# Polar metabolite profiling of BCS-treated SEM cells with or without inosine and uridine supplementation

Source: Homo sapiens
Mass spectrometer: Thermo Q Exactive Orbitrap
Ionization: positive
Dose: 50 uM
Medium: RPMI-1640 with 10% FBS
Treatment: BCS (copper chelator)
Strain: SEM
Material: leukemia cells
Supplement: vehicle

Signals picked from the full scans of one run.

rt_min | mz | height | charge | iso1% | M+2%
1.87 | 667.944 | 6.5e5 | - | - | -
1.87 | 717.485 | 6.1e5 | - | - | -
1.87 | 742.535 | 6.0e5 | - | - | -
1.87 | 814.037 | 5.9e5 | - | - | -
1.87 | 319.284 | 5.7e5 | - | - | -
1.87 | 912.616 | 5.5e5 | 2 | 98 | -
1.87 | 760.509 | 4.9e5 | - | - | -
1.87 | 943.126 | 4.2e5 | - | - | -
1.89 | 869.090 | 8.1e5 | - | - | -
1.89 | 744.509 | 7.0e5 | 2 | 64 | -
1.89 | 792.024 | 6.3e5 | - | - | -
1.89 | 805.536 | 6.3e5 | - | - | -
1.89 | 770.010 | 5.8e5 | - | - | -
1.89 | 799.601 | 4.9e5 | - | - | -
1.91 | 661.423 | 8.6e5 | 3 | 82 | -
1.91 | 587.387 | 8.3e5 | 2 | 74 | -
1.91 | 919.601 | 8.2e5 | 1 | 73 | -
1.91 | 84.284 | 8.1e5 | - | - | -
1.91 | 336.310 | 7.8e5 | - | - | -
1.91 | 838.553 | 7.7e5 | - | - | -
1.91 | 89.842 | 7.4e5 | - | - | -
1.91 | 776.579 | 7.0e5 | - | - | -
1.91 | 568.376 | 6.8e5 | - | - | -
1.91 | 812.544 | 6.7e5 | - | - | -
1.91 | 824.014 | 6.7e5 | - | - | -
1.91 | 897.122 | 6.5e5 | - | - | -
1.91 | 754.534 | 6.3e5 | - | - | -
1.91 | 862.535 | 6.0e5 | - | - | -
1.91 | 804.555 | 5.9e5 | - | - | -
1.91 | 818.608 | 5.8e5 | - | - | -
1.91 | 783.525 | 5.7e5 | - | - | -
1.91 | 150.027 | 5.4e5 | - | - | -
1.91 | 86.951 | 4.9e5 | - | - | -
1.93 | 917.583 | 8.5e5 | 2 | 90 | -
1.93 | 299.161 | 8.0e5 | - | - | -
1.93 | 743.497 | 7.4e5 | - | - | -
1.93 | 639.410 | 7.4e5 | 2 | 59 | -
1.93 | 90.066 | 7.4e5 | - | - | -
1.93 | 858.599 | 7.3e5 | - | - | -
1.93 | 747.499 | 7.2e5 | - | - | -
1.93 | 813.540 | 7.0e5 | - | - | -
1.93 | 583.051 | 6.9e5 | 3 | 77 | -
1.93 | 661.925 | 6.8e5 | 2 | 87 | -
1.93 | 686.430 | 6.6e5 | - | - | -
1.93 | 822.634 | 6.4e5 | - | - | -
1.93 | 470.332 | 6.0e5 | - | - | -
1.93 | 556.441 | 5.8e5 | - | - | -
1.93 | 846.536 | 4.8e5 | - | - | -
1.93 | 81.505 | 4.8e5 | - | - | -
1.95 | 675.541 | 8.5e5 | - | - | -
1.95 | 658.473 | 8.4e5 | - | - | -
1.95 | 645.428 | 7.7e5 | 1 | 65 | -
1.95 | 840.568 | 7.4e5 | - | - | -
1.95 | 818.510 | 7.4e5 | - | - | -
1.95 | 774.483 | 6.7e5 | - | - | -
1.95 | 736.575 | 6.3e5 | - | - | -
1.95 | 699.471 | 5.9e5 | - | - | -
1.95 | 878.605 | 5.9e5 | - | - | -
1.95 | 740.523 | 5.5e5 | - | - | -
1.95 | 769.509 | 5.4e5 | - | - | -
1.95 | 700.570 | 5.2e5 | - | - | -
1.95 | 880.583 | 5.0e5 | - | - | -
1.97 | 678.469 | 8.6e5 | - | - | -
1.97 | 814.555 | 8.5e5 | - | - | -
1.97 | 820.619 | 7.8e5 | - | - | -
1.97 | 426.306 | 7.4e5 | - | - | -
1.97 | 798.596 | 7.3e5 | - | - | -
1.97 | 650.438 | 7.2e5 | - | - | -
1.97 | 875.109 | 6.7e5 | - | - | -
1.97 | 550.351 | 6.6e5 | - | - | -
1.97 | 963.626 | 6.6e5 | - | - | -
1.97 | 605.549 | 6.5e5 | - | - | -
1.97 | 771.606 | 5.6e5 | - | - | -
1.97 | 758.481 | 5.5e5 | - | - | -
1.97 | 629.548 | 5.3e5 | - | - | -
1.97 | 538.519 | 5.0e5 | - | - | -
1.98 | 801.999 | 8.1e5 | 2 | 76 | -
1.98 | 849.013 | 7.7e5 | 2 | 67 | -
1.98 | 762.525 | 7.5e5 | - | - | -
1.98 | 78.174 | 6.9e5 | - | - | -
1.98 | 690.460 | 6.7e5 | - | - | -
1.98 | 530.351 | 5.9e5 | - | - | -
1.98 | 708.542 | 5.3e5 | - | - | -
1.98 | 84.507 | 5.1e5 | - | - | -
1.98 | 115.075 | 5.0e5 | - | - | -
1.98 | 625.896 | 4.9e5 | - | - | -
2.00 | 757.554 | 8.5e5 | - | - | -
2.00 | 424.363 | 8.4e5 | - | - | -
2.00 | 827.503 | 7.2e5 | - | - | -
2.00 | 484.302 | 6.6e5 | - | - | -
2.00 | 778.570 | 6.3e5 | - | - | -
2.00 | 690.538 | 6.2e5 | - | - | -
2.00 | 572.357 | 5.4e5 | - | - | -
2.02 | 125.000 | 7.0e5 | - | - | -
2.04 | 614.445 | 6.1e5 | - | - | -
2.04 | 438.971 | 5.9e5 | - | - | -
2.04 | 730.572 | 5.4e5 | - | - | -
2.04 | 87.735 | 5.4e5 | - | - | -
2.04 | 630.387 | 4.9e5 | - | - | -
2.06 | 870.522 | 8.6e5 | - | - | -
2.06 | 848.512 | 8.3e5 | - | - | -
2.06 | 585.860 | 6.8e5 | - | - | -
2.06 | 828.516 | 6.7e5 | - | - | -
2.06 | 780.588 | 6.4e5 | - | - | -
2.06 | 795.569 | 4.7e5 | - | - | -
2.08 | 767.575 | 7.8e5 | - | - | -
2.08 | 379.750 | 7.3e5 | - | - | -
2.08 | 74.711 | 5.4e5 | - | - | -
2.10 | 601.038 | 8.0e5 | 3 | 73 | -
2.10 | 531.324 | 7.7e5 | - | - | -
2.10 | 702.564 | 7.7e5 | - | - | -
2.10 | 254.211 | 5.7e5 | - | - | -
2.10 | 357.737 | 5.6e5 | - | - | -
2.10 | 654.441 | 5.2e5 | - | - | -
2.12 | 315.122 | 6.9e5 | - | - | -
2.12 | 272.222 | 6.5e5 | - | - | -
2.12 | 445.288 | 5.5e5 | - | - | -
2.12 | 734.486 | 5.2e5 | - | - | -
2.14 | 519.321 | 6.6e5 | - | - | -
2.14 | 721.591 | 5.1e5 | - | - | -
2.14 | 77.157 | 4.5e5 | - | - | -
2.16 | 302.243 | 8.3e5 | - | - | -
2.16 | 371.326 | 8.1e5 | - | - | -
2.16 | 72.041 | 6.3e5 | - | - | -
2.16 | 370.279 | 6.1e5 | - | - | -
2.16 | 454.283 | 5.6e5 | - | - | -
2.16 | 639.410 | 5.5e5 | - | - | -
2.16 | 76.933 | 5.5e5 | - | - | -
2.16 | 72.265 | 5.4e5 | - | - | -
2.16 | 412.745 | 5.3e5 | - | - | -
2.16 | 740.521 | 5.1e5 | - | - | -
2.16 | 797.586 | 4.7e5 | - | - | -
2.16 | 367.269 | 4.2e5 | - | - | -
2.18 | 607.874 | 7.2e5 | - | - | -
2.18 | 956.561 | 6.9e5 | - | - | -
2.18 | 276.195 | 6.5e5 | - | - | -
2.18 | 205.086 | 5.7e5 | - | - | -
2.18 | 277.200 | 5.7e5 | - | - | -
2.21 | 422.262 | 7.4e5 | - | - | -
2.21 | 166.159 | 5.5e5 | - | - | -
2.23 | 647.910 | 4.3e5 | - | - | -
2.23 | 181.159 | 4.2e5 | - | - | -
2.25 | 239.128 | 5.5e5 | - | - | -
2.25 | 603.727 | 5.3e5 | - | - | -
2.25 | 192.138 | 4.3e5 | - | - | -
2.27 | 225.196 | 6.2e5 | - | - | -
2.27 | 255.185 | 5.6e5 | - | - | -
2.27 | 455.248 | 5.0e5 | - | - | -
2.27 | 446.259 | 4.9e5 | - | - | -
2.29 | 384.222 | 7.9e5 | - | - | -
2.29 | 258.170 | 7.8e5 | - | - | -
2.29 | 211.096 | 6.2e5 | - | - | -
2.29 | 163.133 | 6.0e5 | - | - | -
2.29 | 402.233 | 5.9e5 | - | - | -
2.29 | 219.057 | 5.8e5 | - | - | -
2.29 | 411.222 | 5.8e5 | - | - | -
2.29 | 243.099 | 5.7e5 | - | - | -
2.29 | 281.195 | 4.3e5 | - | - | -
2.29 | 123.080 | 4.2e5 | - | - | -
2.29 | 749.475 | 3.9e5 | - | - | -
2.29 | 239.139 | 3.7e5 | - | - | -
2.31 | 260.185 | 7.4e5 | - | - | -
2.31 | 453.042 | 6.5e5 | - | - | -
2.31 | 170.154 | 6.2e5 | - | - | -
2.31 | 327.201 | 5.4e5 | - | - | -
2.31 | 193.159 | 4.5e5 | - | - | -
2.31 | 457.303 | 3.8e5 | - | - | -
2.31 | 225.148 | 3.5e5 | - | - | -
2.33 | 237.169 | 5.5e5 | - | - | -
2.33 | 211.169 | 4.9e5 | - | - | -
2.33 | 367.195 | 4.5e5 | - | - | -
2.33 | 589.051 | 4.3e5 | - | - | -
2.33 | 840.570 | 3.8e5 | - | - | -
2.35 | 193.143 | 6.3e5 | - | - | -
2.35 | 793.591 | 3.8e5 | - | - | -
2.37 | 797.586 | 3.3e5 | - | - | -
2.39 | 705.449 | 4.3e5 | - | - | -
2.39 | 224.164 | 3.7e5 | - | - | -
2.41 | 195.076 | 6.7e5 | - | - | -
2.41 | 180.102 | 4.2e5 | - | - | -
2.41 | 435.315 | 2.7e5 | - | - | -
2.42 | 330.336 | 4.5e5 | - | - | -
2.42 | 202.144 | 3.7e5 | - | - | -
2.42 | 207.138 | 3.0e5 | - | - | -
2.44 | 135.101 | 3.4e5 | - | - | -
2.44 | 181.159 | 2.5e5 | - | - | -
2.46 | 169.086 | 4.2e5 | - | - | -
2.46 | 282.278 | 2.7e5 | - | - | -
2.48 | 358.367 | 7.6e5 | - | - | -
2.48 | 196.097 | 3.8e5 | - | - | -
2.48 | 167.107 | 3.1e5 | - | - | -
2.48 | 557.680 | 3.1e5 | - | - | -
2.48 | 158.154 | 3.0e5 | - | - | -
2.48 | 713.948 | 2.5e5 | - | - | -
2.50 | 194.081 | 7.6e5 | - | - | -
2.50 | 314.180 | 6.9e5 | - | - | -
2.50 | 151.086 | 5.4e5 | - | - | -
2.50 | 172.133 | 4.9e5 | - | - | -
2.50 | 150.128 | 2.8e5 | - | - | -
2.52 | 192.159 | 7.1e5 | - | - | -
